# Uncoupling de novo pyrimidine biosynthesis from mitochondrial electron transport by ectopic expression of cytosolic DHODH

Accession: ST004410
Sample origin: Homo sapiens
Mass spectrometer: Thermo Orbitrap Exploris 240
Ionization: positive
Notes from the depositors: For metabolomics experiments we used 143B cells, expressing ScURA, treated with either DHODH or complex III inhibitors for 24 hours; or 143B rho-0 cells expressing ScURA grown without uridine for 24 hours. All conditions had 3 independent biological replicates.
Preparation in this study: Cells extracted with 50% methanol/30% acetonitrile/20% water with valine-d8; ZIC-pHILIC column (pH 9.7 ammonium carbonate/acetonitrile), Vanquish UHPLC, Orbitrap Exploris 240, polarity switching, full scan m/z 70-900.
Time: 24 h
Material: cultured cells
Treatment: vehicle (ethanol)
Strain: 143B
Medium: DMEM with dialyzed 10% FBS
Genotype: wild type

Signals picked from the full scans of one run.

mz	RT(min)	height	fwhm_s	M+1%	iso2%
754.958	9.27	9.2e4	14	-	-
662.898	9.27	7.6e4	25	-	-
239.139	9.29	1.2e6	308	-	-
397.166	9.29	1.1e6	20	16	-
190.107	9.29	9.8e5	301	-	-
529.973	9.29	9.7e5	11	19	12
709.935	9.29	5.6e5	14	-	-
710.078	9.29	4.7e5	13	-	-
777.187	9.29	4.0e5	23	-	-
710.222	9.29	3.5e5	17	-	-
627.949	9.29	3.2e5	13	29	-
553.061	9.29	2.3e5	15	-	-
309.095	9.29	2.0e5	34	-	-
621.570	9.29	1.8e5	9	-	-
827.923	9.29	1.7e5	15	-	-
525.030	9.29	1.7e5	10	-	-
621.194	9.29	1.6e5	15	-	-
779.246	9.29	1.3e5	7	-	-
258.110	9.29	1.2e5	17	-	-
830.593	9.29	1.2e5	7	-	-
298.097	9.29	1.0e5	16	-	-
719.092	9.29	8.9e4	12	-	-
828.758	9.29	8.0e4	8	-	-
586.977	9.29	7.4e4	11	-	-
684.256	9.29	7.3e4	16	-	-
714.231	9.29	7.0e4	7	-	-
484.277	9.30	3.7e5	12	26	-
508.028	9.30	1.9e5	12	-	-
709.649	9.30	1.6e5	8	64	-
97.991	9.30	1.6e5	16	-	-
212.102	9.30	1.4e5	17	-	-
335.279	9.30	8.5e4	338	-	-
247.094	9.32	1.6e5	13	-	-
779.975	9.32	1.5e5	7	-	-
643.927	9.32	1.1e5	12	-	-
210.134	9.32	8.5e4	350	-	-
310.087	9.32	8.2e4	27	-	-
195.088	9.33	1.9e5	20	-	-
741.904	9.33	1.4e5	14	-	-
212.090	9.33	1.3e5	12	-	-
830.843	9.33	8.8e4	8	-	-
833.137	9.33	7.2e4	8	-	-
265.112	9.35	5.0e5	31	-	-
755.139	9.35	9.1e4	9	-	-
776.801	9.35	7.7e4	7	-	-
206.152	9.38	4.2e5	14	19	-
551.968	9.38	9.6e4	13	-	-
303.048	9.38	8.8e4	11	-	-
364.066	9.38	7.7e4	10	-	-
744.084	9.40	3.9e5	9	26	-
205.155	9.40	1.1e5	11	-	-
274.092	9.40	1.0e5	21	-	-
768.034	9.41	2.2e5	9	-	-
790.016	9.41	9.6e4	10	-	-
333.058	9.43	1.1e5	14	-	-
298.993	9.44	9.9e4	10	-	-
225.016	9.46	1.0e6	9	8	-
243.027	9.46	7.4e5	9	8	-
261.037	9.46	7.1e5	9	7	-
306.095	9.46	6.3e5	9	8	-
278.064	9.46	4.9e5	9	-	-
521.067	9.46	4.4e5	7	20	-
127.039	9.46	4.0e5	8	-	-
104.107	9.46	3.9e5	27	-	-
437.001	9.46	1.5e5	8	-	-
458.983	9.46	1.2e5	9	-	-
266.115	9.46	7.4e4	29	-	-
277.103	9.47	1.1e6	8	11	-
207.005	9.47	4.0e5	9	-	-
543.049	9.47	2.6e5	7	-	-
98.984	9.47	1.9e5	9	-	-
364.101	9.47	8.2e4	9	-	-
402.978	9.49	2.1e5	11	-	-
305.001	9.49	1.2e5	10	-	-
565.031	9.49	7.3e4	7	-	-
442.147	9.50	1.2e5	11	-	-
305.098	9.52	1.1e6	9	12	-
350.156	9.52	8.9e5	9	14	-
408.162	9.52	7.8e4	9	-	-
327.080	9.54	2.8e5	9	-	-
284.053	9.57	4.9e5	10	11	-
382.030	9.57	3.4e5	10	-	-
404.026	9.58	4.7e5	12	-	-
404.013	9.58	2.1e5	9	-	-
426.008	9.58	1.4e5	10	-	-
230.964	9.60	8.4e4	10	-	-
275.935	9.60	7.5e4	29	-	-
706.513	9.60	7.2e4	18	-	-
438.843	9.62	4.1e5	4	-	-
187.000	9.62	2.2e5	5	-	-
414.885	9.62	1.7e5	7	-	-
340.081	9.62	1.6e5	9	-	-
208.982	9.62	1.5e5	9	-	-
358.876	9.62	1.2e5	28	-	-
293.908	9.62	9.6e4	21	-	-
238.038	9.62	7.9e4	9	-	-
338.902	9.62	7.3e4	18	-	-
621.695	9.63	8.9e4	10	-	-
330.073	9.65	7.2e4	28	-	-
669.080	9.66	5.7e5	12	23	49
